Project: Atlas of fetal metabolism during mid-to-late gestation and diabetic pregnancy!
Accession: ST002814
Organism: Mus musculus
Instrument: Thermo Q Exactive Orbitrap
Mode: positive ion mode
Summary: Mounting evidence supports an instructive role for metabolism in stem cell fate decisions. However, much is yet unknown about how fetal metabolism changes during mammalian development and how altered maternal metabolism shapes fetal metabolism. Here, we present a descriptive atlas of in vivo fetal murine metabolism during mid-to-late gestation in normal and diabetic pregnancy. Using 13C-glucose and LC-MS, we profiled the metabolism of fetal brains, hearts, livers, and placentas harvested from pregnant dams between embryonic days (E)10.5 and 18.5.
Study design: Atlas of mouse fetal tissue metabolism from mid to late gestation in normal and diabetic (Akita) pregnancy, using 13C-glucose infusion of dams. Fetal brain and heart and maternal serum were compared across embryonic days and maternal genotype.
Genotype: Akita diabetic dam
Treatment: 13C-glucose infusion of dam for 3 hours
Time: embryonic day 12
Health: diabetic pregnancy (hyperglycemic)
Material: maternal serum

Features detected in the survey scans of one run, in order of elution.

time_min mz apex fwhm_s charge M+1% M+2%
18.19 682.7645 5.0e3 78 - - -
18.19 174.1482 4.6e3 29 - - -
18.19 191.1270 4.5e3 39 - - -
18.25 212.0803 7.2e3 63 - - -
18.25 238.1788 5.3e3 252 - - -
18.25 678.7048 4.5e3 25 - - -
18.25 267.8678 4.2e3 86 - - -
18.30 802.7041 7.5e3 102 - - -
18.37 422.8123 5.7e3 32 - - -
18.37 690.7296 5.6e3 22 - - -
18.37 685.7483 5.1e3 36 - - -
18.37 246.8808 4.6e3 32 - - -
18.42 141.1130 1.2e4 385 - - -
18.42 432.2357 4.8e3 71 - - -
18.42 242.1568 4.7e3 93 - - -
18.49 276.8304 6.9e3 36 - - -
18.54 172.9188 6.9e3 72 - - -
18.54 300.8101 6.1e3 32 - - -
18.54 150.0755 4.8e3 39 - - -
18.54 643.7569 4.7e3 36 - - -
18.54 151.0861 4.6e3 25 - - -
18.54 351.1298 4.2e3 18 - - -
18.60 426.7986 5.4e3 43 - - -
18.60 101.0711 5.2e3 81 - - -
18.67 360.8270 5.3e3 40 - - -
18.67 198.1482 5.2e3 97 - - -
18.72 492.7707 4.8e3 36 - - -
18.72 149.0592 4.5e3 32 - - -
18.79 212.1772 2.6e4 98 - - -
18.79 410.8253 8.7e3 143 - - -
18.79 320.8351 5.5e3 36 - - -
18.79 150.0262 5.0e3 82 - - -
18.79 124.0390 5.0e3 294 - - -
18.79 112.0756 4.9e3 50 - - -
18.84 582.8087 5.5e3 89 - - -
18.84 186.1231 4.4e3 25 - - -
18.90 212.1299 2.7e4 32 - - -
18.90 144.9733 1.1e4 79 - - -
18.90 212.0520 9.9e3 58 - - -
18.90 476.7954 7.9e3 200 - - -
18.97 235.1165 5.3e3 111 - - -
18.97 117.1385 5.0e3 47 - - -
18.97 125.0959 4.7e3 25 - - -
19.02 212.1749 2.8e4 46 - - -
19.02 212.0734 7.9e3 40 - - -
19.09 129.0655 5.8e3 308 - - -
19.14 540.7920 8.6e3 143 - - -
19.14 118.0724 6.2e3 274 - - -
19.14 224.1274 5.3e3 304 - - -
19.14 377.9953 4.3e3 29 - - -
19.20 250.9320 1.8e4 83 - - -
19.20 302.9006 6.4e3 83 - - -
19.20 653.8009 5.8e3 39 - - -
19.20 810.7745 5.7e3 57 - - -
19.20 258.9351 4.8e3 29 - - -
19.27 192.9642 8.1e3 150 - - -
19.27 336.8696 6.4e3 76 - - -
19.27 706.7833 5.2e3 36 - - -
19.27 226.9034 5.0e3 32 - - -
19.27 544.8537 4.6e3 40 - - -
19.27 201.1115 4.5e3 90 - - -
19.27 116.1069 4.2e3 40 - - -
19.32 714.7675 7.3e3 50 - - -
19.32 176.0923 6.7e3 50 - - -
19.32 624.7732 6.6e3 132 - - -
19.32 692.7821 6.0e3 32 - - -
19.32 186.9113 6.0e3 40 - - -
19.39 274.9349 3.9e4 72 - - -
19.39 380.8730 1.2e4 54 - - -
19.39 314.8879 9.3e3 146 - - -
19.39 708.7563 7.5e3 61 - - -
19.39 292.8807 6.6e3 136 - - -
19.39 128.9692 5.8e3 40 - - -
19.39 672.7775 5.4e3 61 - - -
19.39 205.1175 5.3e3 54 - - -
19.39 251.8937 5.2e3 72 - - -
19.39 115.0945 5.0e3 245 - - -
19.39 611.8101 4.8e3 50 - - -
19.39 169.9489 4.5e3 32 - - -
19.44 234.9168 1.6e5 61 - - -
19.44 334.8723 9.4e4 143 - - -
19.44 318.8986 7.5e4 54 - - -
19.44 274.9090 7.1e4 57 - - -
19.44 396.8724 6.2e4 143 - - -
19.44 140.9710 4.6e4 104 - - -
19.44 356.8541 4.4e4 139 - - -
19.44 358.9167 3.2e4 65 - - -
19.44 206.9426 2.8e4 83 - - -
19.44 526.8808 2.7e4 50 - - -
19.44 396.8466 2.5e4 72 - - -
19.44 402.8806 2.2e4 57 - - -
19.44 228.9501 1.5e4 108 - - -
19.44 462.8182 1.5e4 65 - - -
19.44 686.7737 1.3e4 136 - - -
19.44 184.9606 1.2e4 111 - - -
19.44 548.8626 1.2e4 50 - - -
19.44 312.9057 1.2e4 65 - - -
19.44 832.7561 1.1e4 68 - - -
19.44 670.7999 1.0e4 50 - - -
19.44 610.8624 8.6e3 40 - - -
